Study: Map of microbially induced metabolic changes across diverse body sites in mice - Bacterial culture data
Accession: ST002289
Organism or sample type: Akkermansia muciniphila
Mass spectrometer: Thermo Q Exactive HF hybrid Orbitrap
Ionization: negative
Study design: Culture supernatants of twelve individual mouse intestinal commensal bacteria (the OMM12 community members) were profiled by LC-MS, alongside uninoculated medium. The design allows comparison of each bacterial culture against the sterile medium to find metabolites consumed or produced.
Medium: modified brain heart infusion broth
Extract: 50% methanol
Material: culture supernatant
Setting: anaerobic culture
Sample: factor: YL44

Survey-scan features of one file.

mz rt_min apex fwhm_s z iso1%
554.130 4.71 1.2e4 3 - -
241.973 4.71 1.0e4 10 - -
410.051 4.71 8.8e3 19 - -
100.040 4.71 8.6e3 5 - -
325.033 4.71 8.1e3 3 - -
311.064 4.71 7.9e3 4 - -
294.129 4.71 7.4e3 6 - -
407.165 4.72 5.0e4 5 - -
153.868 4.72 3.6e4 24 - -
155.865 4.72 2.2e4 23 - -
121.029 4.72 1.9e4 17 - -
225.965 4.72 1.9e4 3 - -
246.087 4.72 1.4e4 4 - -
328.028 4.72 1.4e4 5 - -
188.941 4.72 1.1e4 91 - -
128.386 4.72 8.4e3 6 - -
98.949 4.72 8.1e3 9 - -
151.947 4.72 6.4e3 8 - -
232.931 4.73 5.3e4 95 - -
187.990 4.73 3.7e4 8 - -
269.940 4.73 3.4e4 7 - -
228.986 4.73 3.2e4 10 - -
293.141 4.73 3.2e4 4 - -
85.999 4.73 2.8e4 10 - -
229.936 4.73 2.7e4 93 - -
265.110 4.73 2.4e4 7 - -
248.930 4.73 1.9e4 8 - -
127.648 4.73 1.7e4 6 - -
124.954 4.73 1.7e4 7 - -
128.423 4.73 1.6e4 8 - -
360.176 4.73 1.5e4 6 - -
699.375 4.73 1.4e4 3 - -
395.130 4.73 1.4e4 6 - -
375.129 4.73 1.2e4 4 - -
127.685 4.73 1.1e4 6 - -
412.020 4.73 1.0e4 4 - -
351.999 4.73 9.3e3 4 - -
340.077 4.73 9.2e3 4 - -
339.999 4.73 9.0e3 5 - -
283.978 4.73 8.5e3 6 - -
139.006 4.73 8.5e3 9 - -
124.991 4.73 8.4e3 6 - -
82.029 4.73 7.1e3 5 - -
150.889 4.73 6.5e3 13 - -
440.038 4.74 5.4e4 5 1 18
213.123 4.74 5.4e4 11 - -
369.114 4.74 4.5e4 90 - -
164.011 4.74 4.1e4 8 - -
310.996 4.74 3.3e4 7 - -
240.048 4.74 3.2e4 13 - -
61.997 4.74 2.9e4 8 - -
406.124 4.74 2.8e4 3 - -
191.030 4.74 2.5e4 8 - -
347.046 4.74 2.4e4 8 - -
346.972 4.74 2.3e4 7 - -
96.960 4.74 2.3e4 10 - -
312.996 4.74 2.2e4 7 - -
246.058 4.74 2.0e4 6 - -
210.957 4.74 1.9e4 8 - -
88.988 4.74 1.7e4 17 - -
166.008 4.74 1.6e4 8 - -
367.104 4.74 1.6e4 6 - -
243.954 4.74 1.5e4 6 - -
260.113 4.74 1.3e4 6 - -
414.140 4.74 1.2e4 9 - -
183.969 4.74 1.2e4 9 - -
262.928 4.74 1.2e4 8 - -
314.992 4.74 1.2e4 6 - -
600.307 4.74 1.1e4 4 - -
269.962 4.74 1.1e4 8 - -
378.983 4.74 1.1e4 7 - -
174.040 4.74 1.1e4 8 - -
182.009 4.74 1.0e4 9 - -
253.907 4.74 9.9e3 10 - -
63.992 4.74 9.6e3 15 - -
209.949 4.74 8.8e3 4 - -
226.952 4.74 8.4e3 5 - -
355.006 4.74 8.3e3 7 - -
59.996 4.74 8.1e3 7 - -
169.958 4.74 7.5e3 4 - -
228.960 4.76 6.1e4 6 - -
333.998 4.76 6.0e4 7 1 11
165.990 4.76 2.9e4 9 - -
244.967 4.76 1.9e4 10 - -
155.951 4.76 1.7e4 9 - -
364.036 4.76 1.5e4 8 - -
277.072 4.76 1.5e4 6 - -
412.052 4.76 1.3e4 66 - -
226.829 4.76 1.2e4 9 - -
318.998 4.76 1.1e4 6 - -
227.066 4.76 1.0e4 8 - -
191.972 4.76 9.5e3 12 - -
275.965 4.76 9.5e3 11 - -
127.655 4.76 9.1e3 6 - -
328.983 4.76 9.0e3 4 - -
128.417 4.76 8.4e3 7 - -
221.902 4.76 7.8e3 65 - -
564.164 4.76 7.8e3 5 - -
208.999 4.76 7.5e3 8 - -
199.108 4.76 6.8e3 4 - -
124.987 4.76 6.3e3 8 - -
263.088 4.77 3.8e4 4 - -
295.946 4.77 3.5e4 11 - -
135.044 4.77 3.5e4 5 - -
374.170 4.77 2.6e4 4 - -
430.082 4.77 2.6e4 6 - -
312.975 4.77 2.5e4 10 - -
290.954 4.77 2.5e4 13 - -
169.025 4.77 2.3e4 39 - -
267.952 4.77 1.9e4 9 - -
261.958 4.77 1.8e4 4 - -
336.949 4.77 1.7e4 8 - -
423.223 4.77 1.6e4 4 - -
386.056 4.77 1.3e4 6 - -
251.006 4.77 1.1e4 6 - -
180.052 4.77 1.0e4 5 - -
263.935 4.77 9.1e3 17 - -
411.223 4.77 8.0e3 4 - -
129.936 4.77 8.0e3 15 - -
147.004 4.77 7.2e3 18 - -
271.969 4.77 6.8e3 8 - -
272.967 4.77 6.5e3 11 - -
242.051 4.78 5.6e4 14 - -
211.996 4.78 5.1e4 11 - -
197.042 4.78 4.0e4 4 - -
229.959 4.78 3.5e4 13 - -
373.991 4.78 2.6e4 8 - -
128.025 4.78 2.6e4 6 - -
422.170 4.78 2.1e4 4 - -
396.012 4.78 2.0e4 8 - -
233.971 4.78 1.6e4 3 - -
264.009 4.78 1.6e4 17 - -
313.879 4.78 1.5e4 13 - -
127.981 4.78 1.5e4 9 - -
291.876 4.78 1.4e4 6 - -
128.065 4.78 1.3e4 5 - -
201.967 4.78 1.1e4 8 - -
307.944 4.78 1.1e4 12 - -
306.967 4.78 1.0e4 9 - -
151.020 4.78 1.0e4 11 - -
271.985 4.78 9.4e3 9 - -
128.050 4.78 8.9e3 5 - -
334.998 4.78 7.5e3 8 - -
481.127 4.78 6.8e3 14 - -
425.239 4.79 3.0e4 6 1 27
248.921 4.79 2.2e4 19 - -
311.882 4.79 2.1e4 12 - -
344.108 4.79 1.7e4 5 - -
217.930 4.79 1.6e4 11 - -
272.957 4.79 1.3e4 9 - -
190.071 4.79 1.2e4 5 - -
280.926 4.79 1.2e4 10 - -
187.041 4.79 9.7e3 12 - -
93.009 4.79 9.2e3 16 - -
128.055 4.79 8.9e3 7 - -
329.965 4.79 8.7e3 10 - -
274.968 4.79 7.1e3 11 - -
280.999 4.79 6.4e3 7 - -
84.023 4.79 6.4e3 13 - -
349.089 4.80 7.0e3 9 - -
128.023 4.81 1.8e4 8 - -
338.171 4.81 1.8e4 6 - -
358.143 4.81 1.1e4 4 - -
231.955 4.81 1.1e4 17 - -
68.995 4.81 1.0e4 8 - -
256.118 4.82 2.3e4 11 - -
202.939 4.82 9.0e3 10 - -
373.124 4.82 7.6e3 3 - -
243.134 4.82 6.8e3 10 - -
303.919 4.82 6.6e3 12 - -
388.186 4.83 2.0e4 3 - -
144.991 4.84 1.6e4 4 - -
168.986 4.84 9.0e3 10 - -
101.980 4.86 5.1e4 10 - -
224.826 4.86 4.6e4 16 - -
61.979 4.86 2.7e4 9 - -
61.997 4.86 2.1e4 6 - -
224.908 4.86 7.2e3 6 - -
162.939 4.86 6.8e3 5 - -
222.829 4.87 5.3e4 11 - -
207.918 4.87 4.3e4 10 - -
161.913 4.87 2.5e4 20 - -
226.823 4.87 1.6e4 10 - -
163.928 4.87 1.6e4 11 - -
174.001 4.87 1.0e4 9 - -
201.905 4.87 9.6e3 18 - -
216.821 4.87 9.6e3 14 - -
245.835 4.87 9.2e3 8 - -
209.918 4.87 8.9e3 11 - -
159.886 4.87 8.7e3 10 - -
275.844 4.87 7.4e3 6 - -
129.975 4.88 5.7e4 7 - -
267.856 4.88 2.7e4 13 - -
119.946 4.88 1.9e4 10 - -
243.898 4.88 1.7e4 4 - -
214.879 4.88 1.5e4 6 - -
243.819 4.88 1.3e4 10 - -
130.014 4.88 1.2e4 7 - -
189.857 4.88 1.1e4 11 - -
289.742 4.88 1.1e4 24 - -
387.139 4.88 7.4e3 5 - -
106.041 4.88 7.2e3 83 - -
185.949 4.89 4.6e4 10 - -
241.822 4.89 2.2e4 10 - -
375.150 4.89 2.0e4 6 - -
187.860 4.89 1.9e4 11 - -
324.933 4.89 1.5e4 20 - -
184.072 4.89 1.4e4 7 - -
61.979 4.89 1.3e4 4 - -
242.854 4.89 8.3e3 15 - -
128.008 4.90 3.2e4 4 - -
187.072 4.90 1.5e4 12 - -
189.920 4.90 7.6e3 22 - -
348.132 4.90 7.3e3 6 - -
194.855 4.90 7.1e3 8 - -
332.112 4.90 6.7e3 4 - -
249.807 4.92 3.6e4 6 - -
185.056 4.92 2.6e4 13 - -
269.853 4.92 1.9e4 16 - -
259.815 4.92 1.7e4 24 - -
283.053 4.92 1.6e4 7 - -
322.936 4.92 1.4e4 23 - -
181.837 4.92 1.1e4 14 - -
266.063 4.93 1.8e4 8 - -
600.247 4.93 1.6e4 14 1 38
200.017 4.93 1.3e4 7 - -
197.056 4.93 1.0e4 7 - -
141.959 4.93 1.0e4 38 - -
175.957 4.93 9.0e3 22 - -
328.150 4.93 8.2e3 7 - -
160.007 4.93 7.0e3 5 - -
402.033 4.93 6.9e3 67 - -
300.082 4.93 6.7e3 6 - -
157.967 4.93 6.5e3 21 - -
295.102 4.94 1.8e4 9 - -
400.145 4.94 1.7e4 10 - -
155.032 4.94 1.3e4 8 - -
285.144 4.94 6.8e3 9 - -
260.969 4.95 3.3e4 9 - -
305.069 4.95 2.3e4 5 - -
404.181 4.95 1.8e4 4 - -
271.129 4.95 1.5e4 7 - -
159.869 4.95 1.5e4 6 - -
172.998 4.95 1.2e4 9 - -
125.046 4.95 8.7e3 5 - -
199.001 4.95 7.8e3 11 - -
127.051 4.95 7.8e3 9 - -
413.181 4.95 7.0e3 5 - -
262.969 4.96 1.2e4 10 - -
352.088 4.98 4.5e4 3 1 11
116.035 4.98 3.3e4 34 - -
406.142 4.98 2.1e4 5 - -
383.119 4.98 1.2e4 5 - -
74.024 4.98 1.1e4 8 - -
345.129 4.98 1.0e4 5 - -
508.275 4.98 8.8e3 5 - -
374.129 4.98 8.5e3 12 - -
98.024 4.98 7.2e3 11 - -
172.946 4.98 7.1e3 31 - -
297.069 4.98 6.5e3 5 - -
396.114 4.99 2.3e4 5 1 17
159.869 4.99 2.1e4 3 - -
214.032 4.99 2.1e4 8 - -
330.068 4.99 1.7e4 5 - -
135.031 4.99 1.5e4 8 - -
268.069 4.99 1.4e4 6 - -
413.002 4.99 1.2e4 6 - -
351.033 4.99 7.5e3 5 - -
374.070 4.99 7.2e3 7 - -
270.909 4.99 6.3e3 6 - -
255.821 5.00 6.4e4 23 - -
335.059 5.00 6.1e4 5 1 10
303.049 5.00 3.7e4 5 - -
745.354 5.00 1.4e4 11 1 45
305.046 5.00 1.3e4 5 - -
348.132 5.00 1.3e4 4 - -
245.970 5.00 9.4e3 7 - -
179.840 5.00 9.3e3 19 - -
280.824 5.00 9.2e3 20 - -
397.171 5.00 8.9e3 5 - -
552.178 5.00 7.7e3 5 - -
119.924 5.00 7.4e3 25 - -
325.031 5.00 7.1e3 6 - -
415.002 5.00 6.3e3 5 - -
241.082 5.02 4.1e4 6 - -
373.124 5.02 2.7e4 5 - -
319.095 5.02 1.7e4 5 - -
456.179 5.02 1.3e4 5 - -
226.082 5.02 7.5e3 6 - -
290.852 5.02 7.2e3 31 - -
278.827 5.03 1.5e4 20 - -
89.040 5.03 7.6e3 56 - -
185.949 5.04 4.2e4 3 - -
223.071 5.04 3.0e4 5 - -
180.066 5.04 2.2e4 5 - -
246.061 5.04 1.6e4 7 - -
326.090 5.05 1.2e4 5 - -
411.223 5.05 1.0e4 5 - -
93.008 5.05 6.3e3 33 - -
336.119 5.07 4.1e4 5 1 18
375.129 5.07 7.3e3 5 - -
283.067 5.08 4.1e4 6 - -
346.139 5.08 2.3e4 5 - -
209.066 5.08 1.4e4 69 - -
582.312 5.08 8.3e3 3 - -
242.102 5.08 6.9e3 13 - -
304.860 5.08 6.3e3 21 - -
170.056 5.09 5.9e4 5 1 6
381.084 5.09 9.3e3 7 - -
249.152 5.09 8.9e3 5 - -
201.087 5.09 6.6e3 6 - -
184.072 5.10 4.4e4 6 - -
187.024 5.10 1.8e4 5 - -
230.066 5.10 1.1e4 8 - -
397.207 5.10 8.9e3 6 - -
228.098 5.12 4.1e4 6 - -
190.842 5.12 2.0e4 17 - -
266.087 5.12 1.3e4 8 - -
455.213 5.12 1.2e4 5 - -
332.108 5.12 8.5e3 8 - -
110.933 5.12 8.0e3 58 - -
89.009 5.12 7.8e3 49 - -
185.949 5.13 4.6e4 22 - -
174.040 5.13 1.6e4 8 - -
234.112 5.13 1.0e4 11 - -
324.155 5.13 8.0e3 6 - -
173.828 5.13 7.5e3 22 - -
188.887 5.13 6.5e3 76 - -
190.017 5.14 5.9e4 5 - -
171.831 5.14 2.5e4 21 - -
192.840 5.14 9.1e3 14 - -
74.962 5.14 6.8e3 24 - -
218.066 5.15 2.2e4 6 - -
445.153 5.15 2.1e4 4 - -
159.029 5.15 2.0e4 7 - -
360.118 5.15 1.6e4 5 - -
311.079 5.15 1.3e4 4 - -
441.233 5.15 9.1e3 4 - -
338.098 5.15 8.7e3 3 - -
377.027 5.15 8.6e3 4 - -
382.100 5.15 6.7e3 3 - -
169.833 5.17 6.3e4 19 - -
343.089 5.17 5.0e4 4 - -
142.050 5.17 2.9e4 34 - -
169.834 5.17 2.2e4 21 - -
390.165 5.17 2.1e4 4 - -
562.247 5.17 1.8e4 6 1 30
171.830 5.17 1.7e4 19 - -
192.839 5.17 1.2e4 16 - -
259.771 5.17 1.1e4 20 - -
375.027 5.17 8.1e3 3 - -
153.000 5.17 7.4e3 5 - -
495.257 5.17 7.3e3 4 - -
200.056 5.18 1.4e4 8 - -
260.022 5.18 9.1e3 5 - -
290.102 5.18 8.0e3 8 - -
138.860 5.18 8.0e3 21 - -
136.862 5.19 5.9e4 24 - -
136.861 5.19 1.6e4 24 - -
344.091 5.20 4.1e4 4 - -
295.051 5.20 2.4e4 4 - -
257.113 5.20 1.7e4 5 - -
322.071 5.20 1.7e4 22 - -
358.999 5.20 1.6e4 5 - -
260.074 5.20 1.2e4 4 - -
405.004 5.20 1.2e4 5 - -
366.072 5.20 1.2e4 5 - -
343.036 5.20 1.0e4 5 - -
404.181 5.20 1.0e4 3 - -
439.137 5.20 6.8e3 3 - -
360.999 5.22 1.6e4 5 - -
544.180 5.22 1.3e4 5 - -
284.124 5.22 1.3e4 12 - -
317.033 5.22 1.1e4 5 - -
260.072 5.22 9.6e3 5 - -
483.244 5.22 8.2e3 8 - -
115.020 5.22 7.7e3 45 - -
395.049 5.22 7.7e3 4 - -
362.995 5.22 6.7e3 4 - -
193.931 5.22 6.6e3 42 - -
157.061 5.23 2.1e4 6 - -
342.165 5.27 3.4e4 5 1 16
185.027 5.27 1.4e4 11 - -
59.971 5.27 6.9e3 61 - -
253.936 5.27 6.4e3 39 - -
164.835 5.28 2.0e4 26 - -
310.064 5.28 1.6e4 5 - -
222.043 5.28 9.8e3 7 - -
111.008 5.29 5.5e4 5 - -
231.098 5.29 3.4e4 7 1 12
272.933 5.29 9.3e3 5 - -
383.192 5.29 7.0e3 5 - -
176.056 5.29 6.7e3 14 - -
138.889 5.31 9.1e3 42 - -
187.949 5.31 7.4e3 42 - -
240.996 5.31 6.6e3 6 - -
318.736 5.32 6.6e4 60 - -
182.899 5.32 1.0e4 39 - -
263.102 5.32 7.9e3 7 - -
92.929 5.33 3.6e4 50 - -
